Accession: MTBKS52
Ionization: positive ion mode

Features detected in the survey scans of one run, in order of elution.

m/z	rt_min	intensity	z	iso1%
243.888	16.13	3.4e1	-	-
113.015	16.13	3.2e1	-	-
581.591	16.13	2.9e1	-	-
186.988	16.13	2.3e1	-	-
624.625	16.14	3.4e1	-	-
182.191	16.14	2.7e1	-	-
594.598	16.15	5.0e1	-	-
605.585	16.15	2.8e1	-	-
284.910	16.15	1.9e1	-	-
525.510	16.15	1.7e1	-	-
569.576	16.15	1.6e1	-	-
102.097	16.15	1.3e1	-	-
101.511	16.15	1.2e1	-	-
171.145	16.15	1.2e1	-	-
722.740	16.15	8.1e0	-	-
662.646	16.16	3.3e1	-	-
102.128	16.16	3.1e1	-	-
629.563	16.16	2.2e1	-	-
136.021	16.16	1.5e1	-	-
142.991	16.16	1.5e1	-	-
229.133	16.16	1.2e1	-	-
228.196	16.17	5.5e1	-	-
634.631	16.17	4.3e1	-	-
662.660	16.17	3.3e1	-	-
103.960	16.17	2.1e1	-	-
545.463	16.17	1.5e1	-	-
301.293	16.18	4.7e1	-	-
646.632	16.18	3.4e1	-	-
254.248	16.18	2.6e1	-	-
583.573	16.18	2.0e1	-	-
656.613	16.18	2.0e1	-	-
280.262	16.18	1.8e1	-	-
637.647	16.18	1.6e1	-	-
393.306	16.18	1.3e1	-	-
608.616	16.19	4.3e1	-	-
526.537	16.19	3.3e1	-	-
607.605	16.19	2.7e1	-	-
591.562	16.19	2.7e1	-	-
600.415	16.19	1.9e1	-	-
139.990	16.19	5.2e1	-	-
592.575	16.19	5.0e1	-	-
568.567	16.19	4.0e1	-	-
556.593	16.19	1.8e1	-	-
217.108	16.19	1.6e1	-	-
186.983	16.19	1.6e1	-	-
590.563	16.20	4.0e1	-	-
601.439	16.20	3.3e1	-	-
536.525	16.20	2.9e1	-	-
547.495	16.20	2.2e1	-	-
782.573	16.20	2.2e1	-	-
577.536	16.20	2.1e1	-	-
245.884	16.20	1.4e1	-	-
710.483	16.20	8.1e0	-	-
578.566	16.21	5.4e1	-	-
182.968	16.21	3.2e1	-	-
692.691	16.21	2.5e1	-	-
647.623	16.21	1.9e1	-	-
665.668	16.21	1.4e1	-	-
506.475	16.21	1.3e1	-	-
534.509	16.22	2.4e1	-	-
589.546	16.22	2.4e1	-	-
650.648	16.23	3.4e1	-	-
524.520	16.23	3.2e1	-	-
676.658	16.23	2.3e1	-	-
635.622	16.23	2.2e1	-	-
545.476	16.23	1.4e1	-	-
100.013	16.23	1.3e1	-	-
554.558	16.24	4.6e1	-	-
522.504	16.24	2.9e1	-	-
595.592	16.24	2.7e1	-	-
609.619	16.24	1.9e1	-	-
229.142	16.24	1.8e1	-	-
569.587	16.24	1.7e1	-	-
498.496	16.24	1.5e1	-	-
604.580	16.24	4.7e1	-	-
564.547	16.24	3.6e1	-	-
540.539	16.24	2.5e1	-	-
654.615	16.24	1.7e1	-	-
149.024	16.24	1.1e1	-	-
523.507	16.25	1.9e1	-	-
651.658	16.25	1.5e1	-	-
675.648	16.25	1.1e1	-	-
618.597	16.26	3.7e1	-	-
538.535	16.26	3.4e1	-	-
273.168	16.26	3.1e1	-	-
646.618	16.26	3.1e1	-	-
588.545	16.26	2.8e1	-	-
616.579	16.26	2.7e1	-	-
574.541	16.26	2.6e1	-	-
560.505	16.26	2.1e1	-	-
136.021	16.26	1.4e1	-	-
453.790	16.26	1.3e1	-	-
558.497	16.26	1.3e1	-	-
110.018	16.26	9.1e0	-	-
621.602	16.27	3.1e1	-	-
182.196	16.27	2.6e1	-	-
598.614	16.27	2.5e1	-	-
518.337	16.27	1.7e1	-	-
112.515	16.27	1.5e1	-	-
655.577	16.27	1.4e1	-	-
